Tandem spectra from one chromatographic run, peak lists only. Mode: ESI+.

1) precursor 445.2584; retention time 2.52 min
89.0600 = 0.206
101.0602 = 0.182
133.0865 = 0.384
145.0867 = 0.118
177.1107 = 0.311
233.1357 = 0.087
265.1396 = 0.520
395.9122 = 0.122
443.2335 = 0.114
445.2645 = 1.000

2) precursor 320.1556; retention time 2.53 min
151.0928 = 0.321
163.0518 = 1.000
181.0620 = 0.821
219.0715 = 0.278
236.9650 = 0.312
239.0425 = 0.358
298.1107 = 0.574
300.9114 = 0.303
302.1595 = 0.337
304.1361 = 0.287

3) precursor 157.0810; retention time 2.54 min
84.9578 = 0.024
126.0430 = 0.041
157.0830 = 1.000

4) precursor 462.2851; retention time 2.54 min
149.0954 = 0.068
175.1052 = 0.065
177.1107 = 0.087
189.1181 = 0.072
267.1411 = 0.072
295.1756 = 0.066
315.7092 = 0.078
445.2626 = 1.000
446.2685 = 0.221
462.2861 = 0.142

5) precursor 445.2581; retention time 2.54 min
89.0583 = 0.305
131.0716 = 0.320
133.0866 = 1.000
177.1075 = 0.614
234.1436 = 0.331
265.1413 = 0.327
266.1492 = 0.496
271.9256 = 0.621
290.0844 = 0.379
313.1703 = 0.353

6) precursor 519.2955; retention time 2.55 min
175.0756 = 0.196
207.1170 = 0.199
251.1505 = 0.163
336.0995 = 0.180
344.1196 = 0.168
433.9453 = 0.153
460.6780 = 0.177
498.4922 = 0.173
499.7994 = 0.143
519.2975 = 1.000

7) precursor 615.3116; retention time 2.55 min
265.0595 = 0.854
375.3633 = 0.965
425.7195 = 1.000
460.5621 = 0.802
483.1765 = 0.655
507.2883 = 0.724
529.6545 = 0.776
538.9930 = 0.965
541.9693 = 0.724
548.0172 = 0.681

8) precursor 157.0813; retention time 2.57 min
113.9664 = 0.069
124.9750 = 0.051
126.0416 = 0.083
142.9838 = 0.063
157.0834 = 1.000

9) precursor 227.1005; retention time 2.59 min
139.0505 = 0.011
152.0597 = 0.012
161.0640 = 0.064
174.0760 = 0.018
183.0772 = 0.159
184.0762 = 0.011
189.0421 = 0.049
205.0907 = 0.264
207.0518 = 0.066
227.1039 = 1.000

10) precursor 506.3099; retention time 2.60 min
133.0856 = 0.181
177.1120 = 0.120
189.1156 = 0.091
437.2352 = 0.729
438.2382 = 0.111
459.2180 = 0.134
489.2911 = 1.000
490.2954 = 0.527
491.2905 = 0.153
506.3166 = 0.163

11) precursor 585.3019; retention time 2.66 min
249.1068 = 0.116
443.8206 = 0.092
478.0495 = 0.107
510.2982 = 0.103
516.0954 = 0.118
524.4982 = 0.107
551.4976 = 0.106
578.0363 = 0.117
583.2914 = 0.097
585.3060 = 1.000

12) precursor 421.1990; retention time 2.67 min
117.8627 = 0.254
217.0930 = 0.426
230.9259 = 0.266
278.9317 = 0.296
307.2243 = 0.287
332.7970 = 0.334
372.9244 = 0.299
377.1681 = 0.257
405.8564 = 0.290
421.2050 = 1.000

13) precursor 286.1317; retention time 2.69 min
99.0467 = 0.083
100.9725 = 0.095
167.0640 = 0.106
183.0747 = 0.109
239.1506 = 0.151
241.0270 = 0.084
264.1216 = 0.136
267.0831 = 0.104
284.0993 = 0.095
286.1351 = 1.000

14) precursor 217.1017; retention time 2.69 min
95.0867 = 0.065
158.0878 = 0.053
172.0749 = 0.053
174.9776 = 0.066
184.1220 = 0.102
199.0665 = 0.075
206.0329 = 0.057
209.0688 = 0.081
213.0116 = 0.050
217.1034 = 1.000

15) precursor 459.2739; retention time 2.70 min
89.0594 = 0.208
133.0856 = 0.557
134.0898 = 0.067
177.1107 = 0.420
221.1376 = 0.112
239.1497 = 0.048
283.1723 = 0.044
327.1949 = 0.035
415.2505 = 0.081
459.2782 = 1.000

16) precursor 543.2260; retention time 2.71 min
207.0556 = 0.100
233.0670 = 0.100
251.0766 = 0.067
391.1772 = 0.099
497.2267 = 1.000
498.2295 = 0.158
499.2274 = 0.106
500.2383 = 0.074
541.2532 = 0.064
543.2277 = 0.086

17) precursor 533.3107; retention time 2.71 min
86.0954 = 0.276
89.0632 = 0.518
133.0840 = 0.826
177.1130 = 0.501
267.1216 = 0.295
281.8981 = 0.303
334.8541 = 0.287
338.1351 = 0.236
340.1622 = 0.271
533.3160 = 1.000

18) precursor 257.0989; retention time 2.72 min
133.0836 = 0.319
145.0493 = 0.211
151.0849 = 0.140
153.0997 = 0.159
157.0926 = 0.140
177.1111 = 0.238
237.0386 = 0.100
239.1503 = 1.000
254.9596 = 0.113
257.0949 = 0.173

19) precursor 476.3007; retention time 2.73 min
133.0840 = 0.299
163.0766 = 0.109
181.1063 = 0.111
266.0785 = 0.142
329.0897 = 0.134
447.0488 = 0.119
459.2804 = 1.000
460.2993 = 0.201
474.2234 = 0.107
476.3011 = 0.518

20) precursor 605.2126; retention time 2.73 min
341.0721 = 0.035
459.1402 = 0.039
476.2634 = 0.031
478.1816 = 0.031
523.5025 = 0.034
602.2056 = 0.080
602.3336 = 0.038
602.7286 = 0.044
603.2156 = 0.031
605.2187 = 1.000

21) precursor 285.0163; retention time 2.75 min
108.0431 = 0.100
111.1245 = 0.030
145.0461 = 0.042
156.0107 = 0.979
157.0137 = 0.057
241.0380 = 0.036
267.0793 = 0.038
285.0195 = 1.000

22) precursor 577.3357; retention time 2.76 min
89.0640 = 0.097
133.0840 = 0.239
133.1019 = 0.074
145.0919 = 0.146
177.1110 = 0.225
189.1087 = 0.113
239.1480 = 0.202
283.1747 = 0.107
533.3092 = 0.092
577.3424 = 1.000

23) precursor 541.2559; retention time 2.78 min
157.0794 = 0.011
358.9308 = 0.010
360.9245 = 0.009
393.8028 = 0.013
446.8595 = 0.011
451.4895 = 0.009
488.5302 = 0.009
507.4928 = 0.019
526.9926 = 0.010
541.2614 = 1.000

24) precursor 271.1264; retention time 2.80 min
161.0676 = 0.025
174.0731 = 0.038
205.0917 = 0.054
227.1038 = 0.071
233.0712 = 0.039
234.9481 = 0.046
249.1153 = 0.118
251.0852 = 0.025
252.0822 = 0.029
271.1287 = 1.000

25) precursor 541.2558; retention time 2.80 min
181.0519 = 0.099
343.1154 = 0.124
441.3219 = 0.091
451.4934 = 0.111
498.4904 = 0.177
507.5053 = 0.109
510.0009 = 0.241
519.0104 = 0.096
539.2723 = 0.346
541.2638 = 1.000

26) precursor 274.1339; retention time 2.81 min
90.9767 = 0.209
125.1239 = 0.196
218.9382 = 0.341
236.9460 = 0.316
246.1421 = 0.260
251.9215 = 0.214
254.9129 = 0.212
259.1515 = 0.198
266.9450 = 0.290
274.1352 = 1.000

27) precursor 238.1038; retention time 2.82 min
120.0802 = 0.527
121.0770 = 0.216
133.0810 = 0.257
155.0126 = 0.257
166.0849 = 0.449
189.0447 = 0.212
191.0521 = 0.337
192.1015 = 1.000
219.0591 = 0.438
220.0558 = 0.257

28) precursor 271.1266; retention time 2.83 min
151.0241 = 0.281
155.0833 = 0.315
216.9418 = 0.135
224.8919 = 0.385
225.1244 = 0.190
234.9525 = 0.156
236.9799 = 0.101
252.1235 = 0.269
252.9610 = 1.000
253.9498 = 0.180

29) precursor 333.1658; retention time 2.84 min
133.0861 = 0.555
153.1259 = 0.595
197.1289 = 0.590
241.0575 = 0.659
284.1856 = 0.555
302.1378 = 0.642
312.9207 = 1.000
331.1660 = 0.607
331.2062 = 0.879
331.2527 = 0.595

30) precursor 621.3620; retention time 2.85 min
87.0500 = 0.314
177.1176 = 0.504
206.9739 = 0.341
251.1400 = 0.305
295.1732 = 0.299
452.7928 = 0.332
457.1509 = 0.305
539.9977 = 0.411
619.1893 = 0.789
621.3687 = 1.000

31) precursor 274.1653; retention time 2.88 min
89.0580 = 0.421
111.0703 = 0.451
125.0821 = 0.374
133.0832 = 0.936
177.1101 = 1.000
181.0498 = 0.630
199.1206 = 0.481
234.9452 = 0.672
257.0508 = 0.430
274.1681 = 0.856

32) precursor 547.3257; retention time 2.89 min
89.0586 = 0.339
133.0854 = 0.654
177.1116 = 0.263
221.1375 = 0.200
222.1433 = 0.080
265.1674 = 0.133
283.1733 = 0.123
327.2090 = 0.085
361.0572 = 0.081
547.3326 = 1.000

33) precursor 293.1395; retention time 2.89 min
101.0576 = 0.836
152.0597 = 0.977
172.9214 = 1.000
181.0513 = 0.969
187.0736 = 0.922
205.0943 = 0.906
218.0964 = 0.805
253.9021 = 0.914
266.0287 = 0.774
291.1452 = 0.859

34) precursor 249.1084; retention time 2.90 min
115.0824 = 0.417
151.1137 = 0.324
159.0792 = 0.480
160.0910 = 0.329
179.0205 = 0.333
187.0763 = 0.426
189.0894 = 0.360
230.9311 = 1.000
231.1042 = 0.684
240.0940 = 0.467

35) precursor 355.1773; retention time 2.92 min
95.0610 = 0.966
158.0869 = 0.806
173.0486 = 0.731
276.1171 = 0.824
293.8694 = 0.781
312.0121 = 0.815
317.1502 = 0.832
325.1053 = 0.983
353.1775 = 0.857
353.6551 = 1.000

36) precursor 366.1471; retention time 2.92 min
143.1027 = 0.574
157.0146 = 0.615
168.0710 = 0.713
194.0991 = 0.566
233.1813 = 0.524
292.8784 = 0.647
294.1411 = 0.705
295.1156 = 0.721
331.1508 = 0.729
347.1669 = 1.000

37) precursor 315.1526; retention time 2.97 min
89.0608 = 0.099
135.0005 = 0.073
157.0843 = 0.071
210.0640 = 0.082
233.0723 = 0.083
271.1302 = 0.065
277.0934 = 0.109
293.1438 = 0.144
307.1729 = 0.078
315.1554 = 1.000

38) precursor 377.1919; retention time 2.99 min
101.0602 = 0.067
133.0860 = 0.106
213.1816 = 0.055
228.0126 = 0.056
237.0139 = 0.054
306.1559 = 0.055
345.9295 = 0.076
361.1815 = 0.058
374.6896 = 0.073
377.1937 = 1.000

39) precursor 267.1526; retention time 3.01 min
201.0721 = 0.460
212.9453 = 1.000
221.1126 = 0.352
224.9853 = 0.688
239.1452 = 0.511
243.0134 = 0.364
244.9253 = 0.381
245.0695 = 0.108
248.1458 = 0.375
249.1074 = 0.682

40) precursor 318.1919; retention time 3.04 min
89.0615 = 0.834
89.0782 = 0.275
111.0773 = 0.285
133.0842 = 1.000
177.1100 = 0.440
178.1175 = 0.272
221.1375 = 0.229
265.0470 = 0.303
275.0808 = 0.214
283.1737 = 0.323

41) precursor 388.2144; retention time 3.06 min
89.0589 = 1.000
133.0859 = 0.573
177.1117 = 0.468
181.0893 = 0.446
221.1385 = 0.482
261.1328 = 0.518
318.3839 = 0.432
318.8773 = 0.459
323.9983 = 0.468
346.8991 = 0.532

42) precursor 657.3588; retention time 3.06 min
207.0758 = 0.123
401.0914 = 0.089
402.0416 = 0.093
448.9693 = 0.083
619.1815 = 0.076
624.9962 = 0.104
636.3271 = 0.076
639.7722 = 0.087
655.2150 = 0.080
657.3638 = 1.000

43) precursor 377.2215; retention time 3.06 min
89.0596 = 0.432
177.0871 = 1.000
178.0918 = 0.988
193.0876 = 0.883
209.0730 = 0.525
221.1183 = 0.595
271.1520 = 0.381
295.9875 = 0.444
310.0833 = 0.591
329.0881 = 0.490

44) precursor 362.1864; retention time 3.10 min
89.0575 = 0.047
133.0831 = 0.030
198.0846 = 0.026
283.1791 = 0.030
337.6743 = 0.027
351.2148 = 0.027
351.7044 = 0.086
359.6748 = 0.068
360.1813 = 0.031
362.1889 = 1.000

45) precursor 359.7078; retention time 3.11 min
133.0906 = 1.000
188.1038 = 0.597
207.0483 = 0.472
210.1141 = 0.614
233.0654 = 0.537
259.0860 = 0.368
263.0797 = 0.362
277.0948 = 0.602
284.1401 = 0.439
337.1729 = 0.846

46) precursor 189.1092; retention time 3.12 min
97.0990 = 0.119
107.0782 = 0.031
125.0937 = 0.116
129.0470 = 0.079
143.9930 = 0.131
152.9514 = 0.359
153.1362 = 0.107
163.0273 = 0.093
181.0828 = 0.139
189.1123 = 1.000

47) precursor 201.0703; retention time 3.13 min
105.0600 = 0.103
159.9664 = 0.115
160.0436 = 0.042
195.0267 = 0.065
201.0734 = 1.000

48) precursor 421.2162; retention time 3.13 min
89.0602 = 0.270
167.0675 = 1.000
205.0860 = 0.240
273.9729 = 0.238
319.1025 = 0.263
327.1960 = 0.270
400.3510 = 0.298
400.8661 = 0.245
405.1898 = 0.445
419.2207 = 0.370

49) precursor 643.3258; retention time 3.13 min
211.1077 = 0.066
267.9084 = 0.056
353.1324 = 0.059
381.4705 = 0.053
404.1095 = 0.053
410.0683 = 0.061
544.1611 = 0.067
575.9452 = 0.065
628.8427 = 0.053
643.3314 = 1.000

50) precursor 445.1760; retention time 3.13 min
99.9851 = 0.037
109.0278 = 0.045
191.1073 = 0.039
253.1027 = 0.039
277.1005 = 0.039
381.7954 = 0.057
400.1544 = 0.074
400.6713 = 0.064
411.1981 = 0.048
443.2333 = 1.000

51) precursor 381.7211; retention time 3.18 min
89.0601 = 0.464
133.0876 = 1.000
177.1106 = 0.778
188.1013 = 0.459
262.1218 = 0.707
277.0861 = 0.685
328.6632 = 0.490
338.1362 = 0.474
342.7019 = 0.495
373.2071 = 0.794

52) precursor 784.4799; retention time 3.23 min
89.0605 = 0.533
133.0846 = 0.843
135.0783 = 0.459
177.1083 = 0.438
337.8854 = 0.459
416.2672 = 0.438
701.1510 = 0.471
707.2112 = 0.438
767.4736 = 1.000
768.4734 = 0.616

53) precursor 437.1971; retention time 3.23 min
189.0437 = 0.236
235.9026 = 0.236
255.0886 = 0.232
335.1909 = 0.259
381.8817 = 0.210
410.4665 = 0.220
414.1974 = 1.000
414.7016 = 0.755
427.3518 = 0.214
435.2623 = 0.249

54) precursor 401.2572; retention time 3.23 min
133.0839 = 1.000
155.0972 = 0.430
221.1376 = 0.414
239.1483 = 0.369
240.1104 = 0.382
271.1342 = 0.519
368.0422 = 0.420
384.4052 = 0.433
395.2315 = 0.376
395.7170 = 0.417

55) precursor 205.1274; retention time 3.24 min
134.9373 = 0.043
137.1003 = 0.034
160.0254 = 0.024
178.1183 = 0.154
184.9761 = 0.022
188.9688 = 0.058
196.1287 = 0.022
205.1292 = 1.000

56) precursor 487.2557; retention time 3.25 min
133.0845 = 0.058
177.1105 = 0.049
349.1810 = 0.061
394.2131 = 0.050
476.2732 = 0.081
476.7642 = 0.066
484.2498 = 0.226
484.7523 = 0.292
485.2574 = 0.062
487.2630 = 1.000

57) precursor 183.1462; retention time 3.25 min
100.0737 = 0.156
102.9714 = 0.042
124.0399 = 0.058
130.9638 = 0.054
137.0455 = 0.050
156.1383 = 0.680
157.1396 = 0.130
159.9675 = 0.171
172.9689 = 0.057
183.1485 = 1.000

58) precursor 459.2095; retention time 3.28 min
207.0517 = 0.231
251.0849 = 0.235
277.0922 = 0.243
392.1843 = 0.226
425.2267 = 0.313
425.7214 = 0.410
436.2099 = 1.000
436.7147 = 0.587
437.2060 = 0.395
457.1423 = 0.198

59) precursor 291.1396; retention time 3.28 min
115.0753 = 0.179
181.0473 = 0.318
189.0405 = 0.214
233.0794 = 0.177
249.1169 = 0.170
254.1872 = 0.170
278.9260 = 0.197
282.0289 = 0.155
282.1086 = 0.214
291.1432 = 1.000

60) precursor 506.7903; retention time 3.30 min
133.0860 = 1.000
177.1115 = 0.790
335.1870 = 0.634
349.1838 = 0.634
437.2397 = 0.673
445.1295 = 0.629
450.2599 = 0.629
493.2571 = 0.776
498.2851 = 0.644
498.4890 = 0.703

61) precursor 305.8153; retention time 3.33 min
137.0626 = 0.127
139.0503 = 0.150
205.0047 = 0.141
224.8993 = 0.158
233.0744 = 0.166
251.0781 = 0.126
253.0815 = 0.129
271.1298 = 0.143
284.9547 = 0.192
305.8171 = 1.000

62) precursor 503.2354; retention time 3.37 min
189.0886 = 0.294
233.1290 = 0.326
251.1422 = 0.606
277.1655 = 0.187
469.3738 = 0.540
469.8719 = 0.616
470.3731 = 0.184
480.3648 = 1.000
480.8721 = 0.444
481.3717 = 0.195

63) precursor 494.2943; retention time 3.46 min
89.0596 = 0.547
131.0701 = 0.082
133.0856 = 1.000
155.0966 = 0.108
177.1114 = 0.703
199.1225 = 0.143
221.1353 = 0.277
243.1491 = 0.123
283.1769 = 0.132
327.1994 = 0.084

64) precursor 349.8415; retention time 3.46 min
89.0604 = 0.579
133.0860 = 1.000
146.0985 = 0.096
177.1095 = 0.374
195.1259 = 0.118
221.1359 = 0.151
233.0647 = 0.129
283.1652 = 0.189
307.9099 = 0.106
349.8455 = 0.422

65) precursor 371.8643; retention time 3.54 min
89.0584 = 0.522
125.0602 = 0.132
133.0851 = 1.000
139.0525 = 0.194
144.0755 = 0.144
153.0848 = 0.155
166.0960 = 0.153
177.1095 = 0.341
201.7705 = 0.133
283.1687 = 0.147

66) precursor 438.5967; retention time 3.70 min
89.0592 = 0.409
102.0651 = 0.106
117.0889 = 0.105
131.0704 = 0.088
133.0847 = 1.000
134.0882 = 0.115
155.0973 = 0.145
177.1116 = 0.518
221.1374 = 0.230
283.1723 = 0.183

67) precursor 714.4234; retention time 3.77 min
87.0474 = 0.125
89.0599 = 0.312
131.0679 = 0.086
133.0854 = 1.000
175.0973 = 0.074
177.1103 = 0.481
221.1384 = 0.301
265.1609 = 0.059
283.1715 = 0.091
327.2033 = 0.064

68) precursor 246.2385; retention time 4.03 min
107.8918 = 0.021
179.0533 = 0.090
193.9756 = 0.108
223.0846 = 0.054
228.2562 = 0.098
246.2411 = 1.000

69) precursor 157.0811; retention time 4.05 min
111.0418 = 0.103
124.9721 = 0.102
157.0838 = 1.000

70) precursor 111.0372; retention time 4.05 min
88.0224 = 1.000
92.9398 = 0.169
95.0910 = 0.335
97.0315 = 0.731
99.0128 = 0.380
100.0300 = 0.446
106.0142 = 0.467
108.0042 = 0.169
108.0199 = 0.525
109.0366 = 0.380

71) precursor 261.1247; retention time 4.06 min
116.0675 = 0.053
133.0675 = 0.063
161.9510 = 0.044
200.0482 = 0.057
208.1359 = 0.070
228.0759 = 0.050
235.0806 = 0.053
240.1349 = 0.033
243.0796 = 0.048
261.1278 = 1.000

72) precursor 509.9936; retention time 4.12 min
89.0614 = 0.378
221.1185 = 0.509
233.0649 = 0.792
433.9505 = 0.320
498.4846 = 0.354
499.4647 = 0.338
502.0707 = 0.311
507.2686 = 0.314
507.4885 = 1.000
507.6829 = 0.348

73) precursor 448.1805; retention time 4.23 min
214.9883 = 0.794
232.9977 = 0.598
251.0044 = 0.526
311.0251 = 1.000
312.1428 = 0.546
338.1660 = 0.488
349.0193 = 0.789
354.1689 = 0.560
409.3246 = 0.550
446.3285 = 0.522

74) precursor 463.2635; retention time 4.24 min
103.0766 = 0.289
133.0862 = 0.286
145.0838 = 0.219
224.1299 = 0.188
264.9346 = 0.213
378.3856 = 0.183
379.8890 = 0.175
459.2779 = 0.180
461.2454 = 0.221
463.2654 = 1.000

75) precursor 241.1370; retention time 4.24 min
125.9654 = 0.020
165.1208 = 0.117
187.9568 = 0.014
217.0746 = 0.022
241.1371 = 1.000

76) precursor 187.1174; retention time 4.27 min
107.0652 = 0.010
170.9640 = 0.071
187.1195 = 1.000

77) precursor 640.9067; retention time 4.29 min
89.0618 = 0.595
103.0753 = 1.000
133.0840 = 0.678
177.1081 = 0.522
224.1281 = 0.453
233.0730 = 0.512
465.2786 = 0.484
580.1273 = 0.540
594.1644 = 0.415
639.3599 = 0.543

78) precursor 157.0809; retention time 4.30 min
84.9603 = 0.142
133.9763 = 0.024
157.0834 = 1.000

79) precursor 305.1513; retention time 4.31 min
107.0732 = 1.000
207.0205 = 0.189
209.0716 = 0.716
264.9633 = 0.969
287.0370 = 0.747
287.1242 = 0.747
288.1528 = 0.905
289.9979 = 0.505
297.0341 = 0.894

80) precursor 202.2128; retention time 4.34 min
180.0138 = 0.037
184.2050 = 0.024
193.9642 = 0.029
202.2160 = 1.000

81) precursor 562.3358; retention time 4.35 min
103.0739 = 1.000
117.0906 = 0.594
121.0763 = 0.163
133.0860 = 0.532
224.1292 = 0.380
246.1435 = 0.210
268.1583 = 0.162
341.1704 = 0.169
479.0702 = 0.168
513.5190 = 0.175

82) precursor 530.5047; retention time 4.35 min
89.0598 = 0.750
129.0873 = 0.779
220.0261 = 0.750
297.3410 = 0.985
329.8951 = 1.000
365.1103 = 0.801
444.8483 = 0.956
451.4835 = 0.846
520.0276 = 0.860
528.3038 = 0.750

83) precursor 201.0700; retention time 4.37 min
140.0647 = 0.096
154.1178 = 0.120
159.9460 = 0.079
201.0694 = 1.000

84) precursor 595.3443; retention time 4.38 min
235.1501 = 0.149
290.1835 = 0.092
290.9681 = 0.095
391.0720 = 0.101
409.8500 = 0.120
533.1740 = 0.107
535.8496 = 0.112
537.2607 = 0.092
592.8726 = 0.262
595.3439 = 1.000

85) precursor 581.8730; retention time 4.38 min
95.0816 = 0.333
103.0774 = 0.561
133.0835 = 1.000
145.0868 = 0.445
166.0945 = 0.324
203.1594 = 0.345
400.9276 = 0.472
447.3562 = 0.372
477.7985 = 0.336
578.3605 = 0.327

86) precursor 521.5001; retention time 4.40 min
162.0653 = 0.209
179.0703 = 0.254
190.0400 = 0.237
319.9872 = 0.207
428.8718 = 0.251
498.4847 = 0.428
507.4961 = 1.000
507.9932 = 0.306
508.9938 = 0.213
519.3076 = 0.321

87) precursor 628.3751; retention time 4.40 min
103.0743 = 0.751
147.1002 = 1.000
209.0895 = 0.478
244.1449 = 0.434
263.0979 = 0.385
389.8161 = 0.494
459.4007 = 0.450
481.9085 = 0.414
517.1416 = 0.418
545.2581 = 0.739

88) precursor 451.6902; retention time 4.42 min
133.0834 = 0.082
189.1644 = 0.082
232.9966 = 0.147
367.0137 = 0.104
409.0266 = 0.086
431.1840 = 0.250
440.1843 = 1.000
440.6909 = 0.667
441.1889 = 0.121
449.1865 = 0.086

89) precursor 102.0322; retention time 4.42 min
79.0139 = 0.427
81.0130 = 0.394
88.0226 = 1.000
97.0298 = 0.361
100.0296 = 0.312

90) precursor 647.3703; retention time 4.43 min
103.0753 = 0.216
109.1047 = 0.075
133.0809 = 0.102
243.1412 = 0.068
306.8694 = 0.082
407.3325 = 0.161
453.3333 = 1.000
454.3393 = 0.307
551.3665 = 0.070
647.3727 = 0.509

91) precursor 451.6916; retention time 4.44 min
125.0004 = 0.252
235.9013 = 0.290
245.1452 = 0.264
314.8426 = 0.250
398.2050 = 0.363
431.1873 = 0.396
431.8751 = 0.262
437.8642 = 0.267
440.1862 = 1.000
440.6980 = 0.415

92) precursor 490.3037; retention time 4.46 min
89.0615 = 0.268
103.0749 = 1.000
133.0840 = 0.598
146.0857 = 0.247
147.1017 = 0.611
175.1176 = 0.253
177.1102 = 0.260
187.1061 = 0.260
221.1360 = 0.283
472.7472 = 0.264

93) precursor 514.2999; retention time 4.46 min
89.0599 = 0.126
103.0747 = 0.177
117.0876 = 0.160
133.0846 = 0.173
252.9039 = 0.091
427.1379 = 0.109
459.2995 = 0.099
511.2827 = 0.131
512.3244 = 0.212
514.2993 = 1.000

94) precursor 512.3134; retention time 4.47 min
103.0755 = 1.000
117.0891 = 0.715
133.0854 = 0.533
147.0997 = 0.616
191.1279 = 0.246
253.1641 = 0.257
267.1794 = 0.238
286.9675 = 0.261
507.4924 = 0.438
508.0038 = 0.357

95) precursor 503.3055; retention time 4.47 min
101.0593 = 0.334
103.0724 = 1.000
117.0907 = 0.671
131.0698 = 0.388
133.0839 = 0.393
147.0995 = 0.898
227.8792 = 0.382
260.9079 = 0.356
346.7226 = 0.342
398.8565 = 0.318

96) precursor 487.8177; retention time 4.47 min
103.0734 = 1.000
103.1003 = 0.586
133.0830 = 0.827
165.1111 = 0.592
177.1091 = 0.942
183.0931 = 0.607
195.1124 = 0.613
414.9790 = 0.644
468.8559 = 0.565
476.4808 = 0.712

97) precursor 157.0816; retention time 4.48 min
105.0364 = 0.101
157.0817 = 1.000

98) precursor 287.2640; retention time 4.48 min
226.2158 = 1.000
227.2150 = 0.080
270.2419 = 0.114

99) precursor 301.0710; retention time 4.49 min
181.0660 = 0.664
218.1016 = 0.761
239.9582 = 1.000
257.0306 = 0.699
263.9099 = 1.000
270.0215 = 0.611
277.8520 = 0.779
281.1669 = 0.965
283.9451 = 0.832
284.2706 = 0.867

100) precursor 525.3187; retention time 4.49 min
89.0592 = 0.628
103.0748 = 0.711
117.0901 = 0.744
133.0841 = 0.728
147.1002 = 1.000
177.1142 = 0.318
217.1279 = 0.326
301.0698 = 0.412
317.8804 = 0.340
522.2909 = 0.442

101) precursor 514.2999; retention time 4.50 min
103.0726 = 0.931
147.0972 = 0.415
148.1066 = 0.397
173.0929 = 0.711
276.0983 = 0.426
396.7304 = 0.509
447.2583 = 0.422
452.2628 = 0.415
502.5953 = 0.437
511.8314 = 1.000

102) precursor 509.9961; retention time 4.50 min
177.1158 = 0.284
229.1416 = 0.241
377.9778 = 0.266
432.2178 = 0.323
437.6859 = 0.278
494.9399 = 0.248
498.4873 = 0.278
507.2521 = 0.282
507.4952 = 1.000
508.0084 = 0.495

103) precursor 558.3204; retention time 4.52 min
103.0752 = 1.000
147.1008 = 0.780
150.9681 = 0.316
161.1168 = 0.347
177.1139 = 0.307
191.1248 = 0.406
263.1231 = 0.387
415.2657 = 0.316
555.8404 = 0.412
556.3541 = 0.446

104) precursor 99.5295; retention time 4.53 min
79.0175 = 0.552
80.0217 = 0.420
86.0430 = 0.072
87.0032 = 0.476
88.0228 = 1.000
97.0289 = 0.568
97.9948 = 0.240

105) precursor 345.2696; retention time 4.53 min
226.2152 = 1.000
227.2198 = 0.142
345.2736 = 0.713

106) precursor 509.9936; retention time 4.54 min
123.0435 = 0.273
147.1029 = 0.290
440.0065 = 0.233
451.4835 = 0.228
498.5002 = 0.583
498.9996 = 0.402
499.5187 = 0.230
507.2600 = 0.245
507.4996 = 1.000
508.2889 = 0.302

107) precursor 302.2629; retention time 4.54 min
95.0859 = 0.089
226.2161 = 0.088
234.2046 = 0.094
247.8758 = 0.095
248.2432 = 0.125
264.2272 = 0.124
266.2480 = 1.000
267.2478 = 0.215
284.2594 = 0.281
302.2653 = 0.175

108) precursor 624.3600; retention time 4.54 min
103.0742 = 0.155
147.1021 = 0.227
177.1199 = 0.101
565.9224 = 0.072
578.1809 = 0.063
621.3596 = 0.063
621.8931 = 0.306
622.0294 = 0.102
622.3906 = 0.153
624.3672 = 1.000

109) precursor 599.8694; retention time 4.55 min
103.0764 = 1.000
117.0876 = 0.660
123.0391 = 0.423
147.1007 = 0.774
164.1161 = 0.394
167.0989 = 0.405
237.1527 = 0.469
469.8195 = 0.419
542.7451 = 0.430
590.5143 = 0.412

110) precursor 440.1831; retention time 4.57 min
147.1028 = 0.799
204.9991 = 0.887
235.1736 = 0.843
251.1344 = 0.673
322.1519 = 0.799
338.2191 = 0.686
351.8608 = 0.723
431.1833 = 1.000
431.7208 = 0.730
431.8116 = 0.787

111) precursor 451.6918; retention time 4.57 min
87.0434 = 0.593
89.0579 = 0.562
103.0756 = 0.772
133.0976 = 0.517
147.1063 = 0.498
193.0794 = 0.468
253.1628 = 0.608
373.1821 = 0.490
440.1802 = 1.000
440.6801 = 0.802

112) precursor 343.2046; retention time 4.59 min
159.0758 = 0.080
226.2146 = 0.377
227.2217 = 0.133
266.1363 = 0.082
285.1481 = 0.079
293.9551 = 0.104
312.6965 = 0.107
320.9276 = 0.099
332.0835 = 0.074
343.2058 = 1.000

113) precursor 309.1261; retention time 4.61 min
161.0611 = 0.074
222.1043 = 0.089
253.9205 = 0.098
254.8660 = 0.103
262.9141 = 0.092
269.0802 = 0.075
275.2003 = 0.115
289.1432 = 0.096
299.8971 = 0.073
309.1299 = 1.000

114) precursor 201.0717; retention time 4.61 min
143.9450 = 0.150
177.9881 = 0.070
201.0718 = 1.000

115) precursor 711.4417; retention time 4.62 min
99.0444 = 0.099
103.0753 = 0.178
147.1011 = 0.118
180.0786 = 0.111
265.1667 = 0.136
392.2030 = 0.109
492.7928 = 0.091
644.4423 = 0.095
709.9140 = 0.102
711.4501 = 1.000

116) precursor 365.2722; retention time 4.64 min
126.0546 = 0.073
147.1035 = 0.075
153.0206 = 0.042
175.1303 = 0.046
180.0965 = 0.050
230.8586 = 0.044
263.2112 = 0.051
301.0706 = 0.046
307.2708 = 0.112
365.2758 = 1.000

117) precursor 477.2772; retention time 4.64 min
103.0754 = 0.248
165.0992 = 0.193
173.1117 = 0.085
449.2257 = 0.077
463.2783 = 0.077
474.7755 = 0.116
474.8126 = 0.137
475.2776 = 0.092
475.2967 = 0.124
477.2839 = 1.000

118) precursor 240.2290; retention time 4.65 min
131.9737 = 0.097
133.0840 = 0.099
181.0423 = 0.023
183.1749 = 0.144
191.0390 = 0.072
195.1216 = 0.064
196.1165 = 0.062
227.0707 = 0.091
240.2312 = 1.000

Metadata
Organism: Homo sapiens
Acquired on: maXis
Study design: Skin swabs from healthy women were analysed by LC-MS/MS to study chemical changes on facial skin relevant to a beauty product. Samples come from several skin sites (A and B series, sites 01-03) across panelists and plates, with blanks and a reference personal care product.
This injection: method: C18 reverse phase, ESI positive, maXis; extract: ethanol-water 1:1; material: facial skin swab; clinical group: healthy
Data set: Shiseido skin samples
